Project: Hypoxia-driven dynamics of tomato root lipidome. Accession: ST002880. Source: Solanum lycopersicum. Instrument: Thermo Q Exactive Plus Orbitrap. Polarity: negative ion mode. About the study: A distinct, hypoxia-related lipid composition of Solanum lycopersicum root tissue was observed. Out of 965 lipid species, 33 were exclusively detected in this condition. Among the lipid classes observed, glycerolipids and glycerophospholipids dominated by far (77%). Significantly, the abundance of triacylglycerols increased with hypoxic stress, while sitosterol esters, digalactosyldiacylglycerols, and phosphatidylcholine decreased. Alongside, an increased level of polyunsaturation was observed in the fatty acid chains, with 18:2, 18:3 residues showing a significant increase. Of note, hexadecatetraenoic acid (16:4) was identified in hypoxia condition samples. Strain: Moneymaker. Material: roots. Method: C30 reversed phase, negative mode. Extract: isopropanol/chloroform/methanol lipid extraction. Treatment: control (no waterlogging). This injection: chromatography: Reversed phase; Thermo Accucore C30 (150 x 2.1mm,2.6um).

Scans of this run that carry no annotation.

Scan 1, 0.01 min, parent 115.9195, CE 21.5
ProductMz	rel. int. %
99.9244	12
115.9194	100

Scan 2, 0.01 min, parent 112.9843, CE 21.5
ProductMz	rel. int. %
68.9943	100
70.4506	2
112.9843	9

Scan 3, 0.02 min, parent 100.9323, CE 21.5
ProductMz	rel. int. %
57.9119	1
61.0567	1
88.1054	1
100.9322	100

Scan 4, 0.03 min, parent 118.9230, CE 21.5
ProductMz	rel. int. %
85.0014	4
118.9231	100

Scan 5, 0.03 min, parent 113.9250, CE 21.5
ProductMz	rel. int. %
68.9942	100
69.9976	94
113.9249	18

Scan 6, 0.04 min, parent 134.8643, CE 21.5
ProductMz	rel. int. %
134.8428	1
134.8642	100

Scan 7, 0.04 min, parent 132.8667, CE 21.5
ProductMz	rel. int. %
70.0224	1
115.9193	1
132.8666	100

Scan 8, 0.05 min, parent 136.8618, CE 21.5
ProductMz	rel. int. %
70.0555	3
92.9184	2
92.9923	1
93.0330	2
136.8616	100

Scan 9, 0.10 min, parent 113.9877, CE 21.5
ProductMz	rel. int. %
68.9943	100
69.9976	99
86.8807	4
97.9296	7
107.0151	5
113.9879	11

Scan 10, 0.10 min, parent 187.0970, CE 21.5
ProductMz	rel. int. %
99.9244	7
115.9195	5
125.0959	42
125.8718	6
141.8671	6
142.8968	9
143.8977	7
158.8920	14
159.8923	16
187.0970	100

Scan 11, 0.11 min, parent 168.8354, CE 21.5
ProductMz	rel. int. %
57.0335	3
124.8842	4
125.0600	4
125.0958	39
168.8353	100

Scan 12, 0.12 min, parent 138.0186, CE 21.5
ProductMz	rel. int. %
51.6845	5
70.7820	19
70.7862	10
74.7934	4
81.6133	4
95.4807	4
108.0202	11
138.0184	100

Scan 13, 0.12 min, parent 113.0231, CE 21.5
ProductMz	rel. int. %
68.9943	100

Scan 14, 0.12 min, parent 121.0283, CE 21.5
ProductMz	rel. int. %
53.9354	4
57.9742	6
58.0540	5
71.0434	14
71.0474	8
87.9413	5
112.1345	4
121.0283	100

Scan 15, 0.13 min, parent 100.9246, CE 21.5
ProductMz	rel. int. %
57.0327	2
76.0949	2
100.9244	100

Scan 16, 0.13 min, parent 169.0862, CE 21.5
ProductMz	rel. int. %
71.0486	12
125.0593	13
125.0960	100
134.8634	14
169.0859	49

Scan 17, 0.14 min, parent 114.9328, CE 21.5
ProductMz	rel. int. %
59.0122	3
68.9942	22
71.0491	5
71.0529	12
71.0563	5
97.9299	9
99.9243	63
114.9328	100

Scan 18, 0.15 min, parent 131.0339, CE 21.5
ProductMz	rel. int. %
51.9171	13
85.0642	26
87.0437	80
98.9379	18
99.9243	82
113.9249	100
131.0338	31

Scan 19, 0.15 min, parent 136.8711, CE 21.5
ProductMz	rel. int. %
92.9928	19
93.0331	100
125.0935	20

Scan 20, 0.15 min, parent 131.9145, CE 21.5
ProductMz	rel. int. %
65.9532	2
99.9242	20
100.9320	7
115.9194	100

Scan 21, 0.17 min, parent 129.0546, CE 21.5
ProductMz	rel. int. %
63.9581	5
84.9837	100
85.0281	16
85.0648	7
99.9243	20
100.9314	6
115.9191	7
127.0155	5
129.0545	7

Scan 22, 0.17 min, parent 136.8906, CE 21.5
ProductMz	rel. int. %
71.0498	12
71.0539	9
79.0040	4
93.0333	19
136.8907	100

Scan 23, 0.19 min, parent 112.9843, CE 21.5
ProductMz	rel. int. %
68.9943	100
70.7274	1
112.9843	9

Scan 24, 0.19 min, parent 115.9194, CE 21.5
ProductMz	rel. int. %
99.9243	13
115.9194	100

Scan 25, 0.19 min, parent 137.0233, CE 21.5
ProductMz	rel. int. %
73.9933	5
75.9761	6
91.0020	9
92.9183	8
93.0332	79
137.0234	100

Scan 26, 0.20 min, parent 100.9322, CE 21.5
ProductMz	rel. int. %
57.0330	1
83.9293	1
97.0127	1
100.9322	100

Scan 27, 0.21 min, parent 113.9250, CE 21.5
ProductMz	rel. int. %
51.0435	1
68.9943	24
69.9977	25
97.9299	13
113.9249	100

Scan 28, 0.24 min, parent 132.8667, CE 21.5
ProductMz	rel. int. %
71.0525	1
100.9323	7
115.9194	100
116.9196	3
132.8666	5

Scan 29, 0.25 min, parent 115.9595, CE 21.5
ProductMz	rel. int. %
70.5084	11
99.9244	100

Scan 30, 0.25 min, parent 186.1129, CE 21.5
ProductMz	rel. int. %
99.9245	13
125.0961	71
141.9038	12
142.8969	19
158.8921	24
169.0863	7
186.1128	100

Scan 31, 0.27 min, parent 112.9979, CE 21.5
ProductMz	rel. int. %
68.9943	100
70.3373	1

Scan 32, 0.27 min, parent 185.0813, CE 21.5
ProductMz	rel. int. %
70.9380	67
99.9238	18
116.9272	16
117.9276	24
125.0958	19
140.8669	33
140.8988	35
141.0911	100
156.8942	81
185.0813	69

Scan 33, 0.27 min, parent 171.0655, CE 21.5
ProductMz	rel. int. %
113.9248	18
114.9328	19
115.9191	19
126.8795	32
127.0751	100
127.1120	13
134.8936	14
136.8902	11
171.0648	57

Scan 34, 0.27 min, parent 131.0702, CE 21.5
ProductMz	rel. int. %
50.9837	5
58.9411	6
85.0644	7
87.0437	31
98.9372	6
99.9244	57
113.9249	100
131.0700	18

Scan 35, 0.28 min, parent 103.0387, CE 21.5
ProductMz	rel. int. %
57.0331	16
71.0423	6
71.0477	24
71.0518	17
71.0551	9
80.9874	6
99.9243	12
100.9245	100
103.0386	23

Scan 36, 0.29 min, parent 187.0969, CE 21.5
ProductMz	rel. int. %
99.9244	6
113.9252	8
115.9196	6
116.9271	5
125.0958	45
142.8975	6
143.8974	6
158.8923	10
159.8931	11
187.0970	100

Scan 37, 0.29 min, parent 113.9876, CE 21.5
ProductMz	rel. int. %
68.9942	100
69.9977	74
97.9300	58
106.0855	5
113.9879	12

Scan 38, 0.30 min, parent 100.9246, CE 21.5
ProductMz	rel. int. %
83.9295	1
100.9246	100

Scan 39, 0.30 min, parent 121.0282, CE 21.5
ProductMz	rel. int. %
50.9220	4
70.9239	11
70.9282	10
94.0282	4
100.9247	5
121.0282	100

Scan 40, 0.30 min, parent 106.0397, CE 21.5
ProductMz	rel. int. %
50.1770	14
52.0057	15
70.3780	99
78.1330	13
90.0249	11
106.0399	100

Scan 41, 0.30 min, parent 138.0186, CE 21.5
ProductMz	rel. int. %
62.9846	6
108.0200	12
138.0184	100

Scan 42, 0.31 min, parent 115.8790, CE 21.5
ProductMz	rel. int. %
99.9244	100
115.8804	6

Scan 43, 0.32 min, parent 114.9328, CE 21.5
ProductMz	rel. int. %
52.9889	1
68.9942	5
71.0487	2
97.9300	10
99.9244	76
114.9328	100

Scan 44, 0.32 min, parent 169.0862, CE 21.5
ProductMz	rel. int. %
52.0177	6
97.0643	7
125.0595	14
125.0959	100
134.8935	31
150.9384	6
169.0863	37

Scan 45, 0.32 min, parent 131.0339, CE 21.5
ProductMz	rel. int. %
82.0282	5
85.0645	18
87.0436	42
98.9379	6
99.9243	70
113.9250	100
131.0340	14

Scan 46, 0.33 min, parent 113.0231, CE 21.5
ProductMz	rel. int. %
68.9943	100

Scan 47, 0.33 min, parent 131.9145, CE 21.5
ProductMz	rel. int. %
69.9763	5
69.9806	5
74.0498	1
99.9244	19
100.9323	6
115.9194	100

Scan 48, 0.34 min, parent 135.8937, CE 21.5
ProductMz	rel. int. %
93.0332	7
99.9245	27
135.8934	100

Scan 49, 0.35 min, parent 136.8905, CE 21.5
ProductMz	rel. int. %
52.9988	2
61.9819	1
93.0332	15
136.8907	100

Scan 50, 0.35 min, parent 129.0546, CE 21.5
ProductMz	rel. int. %
84.9837	100
85.0279	20
85.0647	13
85.9452	11
99.9242	42
115.9198	12

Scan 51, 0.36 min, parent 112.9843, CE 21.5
ProductMz	rel. int. %
68.9943	100
70.4780	1
112.9843	11

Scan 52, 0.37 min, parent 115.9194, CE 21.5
ProductMz	rel. int. %
99.9244	12
115.9194	100

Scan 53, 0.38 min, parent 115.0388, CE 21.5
ProductMz	rel. int. %
68.9942	6
71.0124	2
71.0487	2
97.9299	10
99.9244	100
115.0385	2

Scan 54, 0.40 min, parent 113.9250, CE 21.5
ProductMz	rel. int. %
68.9943	19
69.9976	16
76.8916	1
97.9300	11
104.0487	1
113.9249	100

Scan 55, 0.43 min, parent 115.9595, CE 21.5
ProductMz	rel. int. %
99.9243	100
115.9609	6

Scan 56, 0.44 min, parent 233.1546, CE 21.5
ProductMz	rel. int. %
89.0318	1
115.1492	1
188.9424	1
233.1544	100

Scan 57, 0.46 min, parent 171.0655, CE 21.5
ProductMz	rel. int. %
71.0480	17
71.0519	40
71.0552	17
97.9299	34
109.0645	16
113.9248	15
114.9324	27
127.0751	100
136.8903	16
171.0652	57

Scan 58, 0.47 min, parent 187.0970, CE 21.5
ProductMz	rel. int. %
99.9243	6
113.9247	10
115.9194	7
116.9271	5
125.0960	46
142.8976	6
143.8978	7
158.8920	11
159.8925	14
187.0970	100

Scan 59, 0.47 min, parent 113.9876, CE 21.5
ProductMz	rel. int. %
56.0543	6
68.9942	100
69.9976	92
97.9300	55
113.9874	15

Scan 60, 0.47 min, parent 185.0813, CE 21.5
ProductMz	rel. int. %
76.0924	14
99.9244	32
123.0802	25
125.0959	17
140.8666	26
140.8988	43
141.0909	100
156.8938	59
185.0810	67

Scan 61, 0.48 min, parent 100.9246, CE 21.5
ProductMz	rel. int. %
83.9295	1
100.9246	100

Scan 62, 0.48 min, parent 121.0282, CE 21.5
ProductMz	rel. int. %
94.0285	5
100.9244	7
121.0283	100

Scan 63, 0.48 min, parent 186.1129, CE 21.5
ProductMz	rel. int. %
71.0499	22
71.0535	12
89.1115	5
105.0512	6
125.0960	60
141.9040	8
142.8968	14
142.9130	7
158.8923	16
186.1125	100

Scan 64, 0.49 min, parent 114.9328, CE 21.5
ProductMz	rel. int. %
56.9760	2
68.9942	6
97.9300	10
99.9244	78
114.9328	100

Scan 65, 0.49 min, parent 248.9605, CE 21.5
ProductMz	rel. int. %
102.9994	37
106.0837	26
112.9842	100
126.1676	27
136.1826	32
248.9603	52

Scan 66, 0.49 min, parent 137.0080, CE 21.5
ProductMz	rel. int. %
93.0331	100

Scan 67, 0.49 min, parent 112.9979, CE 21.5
ProductMz	rel. int. %
68.9943	100

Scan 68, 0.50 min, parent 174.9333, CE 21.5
ProductMz	rel. int. %
99.9246	2
100.9246	4
101.9325	2
116.9196	4
116.9271	1
117.9273	5
118.9648	3
146.9601	100

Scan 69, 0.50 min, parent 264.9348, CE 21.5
ProductMz	rel. int. %
59.5375	8
60.4988	8
61.3777	8
61.8543	8
69.8873	100
75.2333	10
96.2346	9

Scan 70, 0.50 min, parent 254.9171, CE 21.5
ProductMz	rel. int. %
161.0236	100

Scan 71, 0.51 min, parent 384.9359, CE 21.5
ProductMz	rel. int. %
58.0599	91
63.9902	93
120.0659	84
140.0328	78
146.9333	100

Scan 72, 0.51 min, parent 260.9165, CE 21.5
ProductMz	rel. int. %
70.8070	80
146.9220	45
201.8582	19
202.8573	100

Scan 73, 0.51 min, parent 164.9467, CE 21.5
ProductMz	rel. int. %
53.9397	25
71.0455	40
71.0501	94
71.0535	65
116.9273	98
117.9276	83
120.9058	29
121.0280	100
121.0639	28
136.8912	36

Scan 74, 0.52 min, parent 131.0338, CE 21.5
ProductMz	rel. int. %
85.0643	11
87.0436	36
98.9374	7
99.9245	72
113.9249	100
131.0339	19

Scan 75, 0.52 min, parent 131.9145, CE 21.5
ProductMz	rel. int. %
99.9244	16
100.9324	7
115.9194	100

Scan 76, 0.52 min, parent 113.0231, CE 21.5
ProductMz	rel. int. %
68.9943	100

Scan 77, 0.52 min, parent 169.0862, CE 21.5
ProductMz	rel. int. %
71.0488	10
106.0586	6
125.0595	15
125.0959	100
134.8930	12
169.0861	44

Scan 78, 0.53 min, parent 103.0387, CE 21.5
ProductMz	rel. int. %
57.0330	34
99.9243	16
100.9246	100
103.0386	23

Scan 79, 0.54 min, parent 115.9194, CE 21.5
ProductMz	rel. int. %
99.9244	12
115.9194	100

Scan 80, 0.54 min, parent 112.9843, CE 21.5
ProductMz	rel. int. %
68.9943	100
112.9843	9

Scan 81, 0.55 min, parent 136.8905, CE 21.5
ProductMz	rel. int. %
93.0332	14
136.8906	100

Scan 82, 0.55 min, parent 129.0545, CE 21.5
ProductMz	rel. int. %
84.9836	100
85.0281	28
88.0899	9
93.9980	8
99.9241	43
115.9206	9
129.0550	11

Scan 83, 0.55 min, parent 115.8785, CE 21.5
ProductMz	rel. int. %
99.9244	100

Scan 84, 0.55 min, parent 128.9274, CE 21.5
ProductMz	rel. int. %
69.9233	9
71.0457	15
71.0476	16
71.0513	25
84.9837	100
85.0280	21
99.9243	31
100.9327	11

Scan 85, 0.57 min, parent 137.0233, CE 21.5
ProductMz	rel. int. %
93.0332	100
129.1310	19
137.0235	99

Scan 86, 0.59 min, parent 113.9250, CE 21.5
ProductMz	rel. int. %
68.9943	17
69.9976	15
97.9300	11
113.9249	100

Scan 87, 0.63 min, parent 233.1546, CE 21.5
ProductMz	rel. int. %
51.9918	1
70.9391	8
83.0486	2
186.9451	2
188.9422	3
233.1544	100

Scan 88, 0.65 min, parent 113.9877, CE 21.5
ProductMz	rel. int. %
50.0601	7
54.9544	7
61.9401	6
68.9942	98
69.9977	100
97.9298	71
103.9301	8
113.9873	17

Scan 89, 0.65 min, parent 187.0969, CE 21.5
ProductMz	rel. int. %
98.9376	2
99.9241	4
113.9248	6
125.0960	49
142.8972	7
143.8977	6
158.8924	7
159.8931	7
172.1381	2
187.0970	100

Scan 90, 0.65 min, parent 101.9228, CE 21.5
ProductMz	rel. int. %
83.9294	2
99.9244	100
101.9227	31

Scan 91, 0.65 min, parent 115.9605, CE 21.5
ProductMz	rel. int. %
71.0484	5
71.0524	6
99.9243	100
115.9579	5

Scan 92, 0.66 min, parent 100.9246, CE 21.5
ProductMz	rel. int. %
83.9296	1
100.9246	100

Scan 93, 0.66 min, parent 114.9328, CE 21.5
ProductMz	rel. int. %
53.9683	1
68.9941	8
71.0489	2
97.9298	10
99.9244	79
114.9328	100

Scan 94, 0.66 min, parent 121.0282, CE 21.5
ProductMz	rel. int. %
54.9143	4
70.1028	5
94.0287	5
100.9244	7
112.9021	4
121.0282	100

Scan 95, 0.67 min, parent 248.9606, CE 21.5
ProductMz	rel. int. %
60.9503	26
71.0434	38
71.0503	100
71.0537	68
112.9843	65
154.9726	61
163.8250	35
248.9611	70

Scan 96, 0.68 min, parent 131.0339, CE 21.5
ProductMz	rel. int. %
60.0228	5
85.0643	8
87.0436	39
99.9244	63
113.9249	100
131.0334	20

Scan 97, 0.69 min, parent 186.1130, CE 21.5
ProductMz	rel. int. %
125.0960	85
127.8882	8
139.8887	9
141.9038	13
142.8970	7
158.8922	17
160.8268	5
186.1129	100

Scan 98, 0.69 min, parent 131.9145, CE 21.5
ProductMz	rel. int. %
99.9244	18
100.9323	6
115.9194	100
115.9601	1

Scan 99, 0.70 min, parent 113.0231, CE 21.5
ProductMz	rel. int. %
68.9943	100

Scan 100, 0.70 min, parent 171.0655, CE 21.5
ProductMz	rel. int. %
71.0487	34
71.0526	31
96.0261	11
97.9301	22
113.9249	26
114.9329	11
125.0286	13
127.0754	100
127.1123	11
171.0654	28

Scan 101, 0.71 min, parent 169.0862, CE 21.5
ProductMz	rel. int. %
71.0458	9
71.0485	22
71.0522	19
97.0647	9
125.0595	10
125.0958	100
134.8933	9
169.0864	47

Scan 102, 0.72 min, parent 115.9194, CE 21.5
ProductMz	rel. int. %
99.9244	12
115.9194	100

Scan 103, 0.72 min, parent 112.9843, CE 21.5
ProductMz	rel. int. %
68.9943	100
112.9843	10

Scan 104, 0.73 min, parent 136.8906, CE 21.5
ProductMz	rel. int. %
70.0069	3
93.0331	17
99.0321	3
120.1362	3
126.8703	4
134.9990	3
136.8905	100

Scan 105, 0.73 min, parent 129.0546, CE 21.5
ProductMz	rel. int. %
70.9378	60
84.9837	100
85.0279	27
91.0849	10
99.9245	68
101.0236	13
104.0914	10
111.0436	10
116.9276	11
129.0536	14

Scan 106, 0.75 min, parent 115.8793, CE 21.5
ProductMz	rel. int. %
99.9244	100

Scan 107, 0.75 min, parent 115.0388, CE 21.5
ProductMz	rel. int. %
56.0612	1
59.0122	1
68.9942	4
97.9300	10
99.9244	100
115.0387	2

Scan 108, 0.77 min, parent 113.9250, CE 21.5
ProductMz	rel. int. %
68.9942	16
69.9976	11
97.0073	1
97.9299	11
112.0478	1
113.9249	100

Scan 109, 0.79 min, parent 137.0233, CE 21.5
ProductMz	rel. int. %
56.9287	14
71.0484	62
71.0526	43
92.9456	15
93.0332	100
130.1746	16
137.0237	76

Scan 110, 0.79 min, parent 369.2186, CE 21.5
ProductMz	rel. int. %
54.9940	19
60.0384	21
70.9758	100
151.8212	18
290.9530	21
295.1831	42

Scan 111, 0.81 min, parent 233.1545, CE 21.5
ProductMz	rel. int. %
96.9585	5
164.9462	2
186.9288	8
186.9447	2
188.9422	4
233.1544	100

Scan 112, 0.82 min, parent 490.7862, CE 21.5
ProductMz	rel. int. %
71.0124	25
71.0499	29
71.0537	17
89.0230	52
125.0230	20
131.0340	17
149.0443	31
151.0394	23
191.0552	19
293.0880	100

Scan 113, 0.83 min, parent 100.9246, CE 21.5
ProductMz	rel. int. %
83.9293	1
100.9246	100

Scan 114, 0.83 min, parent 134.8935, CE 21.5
ProductMz	rel. int. %
99.9242	1
117.9176	1
134.8934	100

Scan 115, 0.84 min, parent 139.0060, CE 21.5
ProductMz	rel. int. %
96.9587	100
139.0059	99

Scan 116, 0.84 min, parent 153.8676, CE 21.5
ProductMz	rel. int. %
53.0420	1
54.9039	1
82.0283	1
94.9236	26
96.9207	12
96.9586	1
118.9230	1
126.9025	1
134.0944	1
153.8676	100

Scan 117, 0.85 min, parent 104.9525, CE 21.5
ProductMz	rel. int. %
70.2132	30
73.5636	4
76.9575	73
85.6875	4
104.9525	100

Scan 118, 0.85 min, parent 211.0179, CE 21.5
ProductMz	rel. int. %
92.9266	12
94.9237	12
131.0602	7
211.0179	100
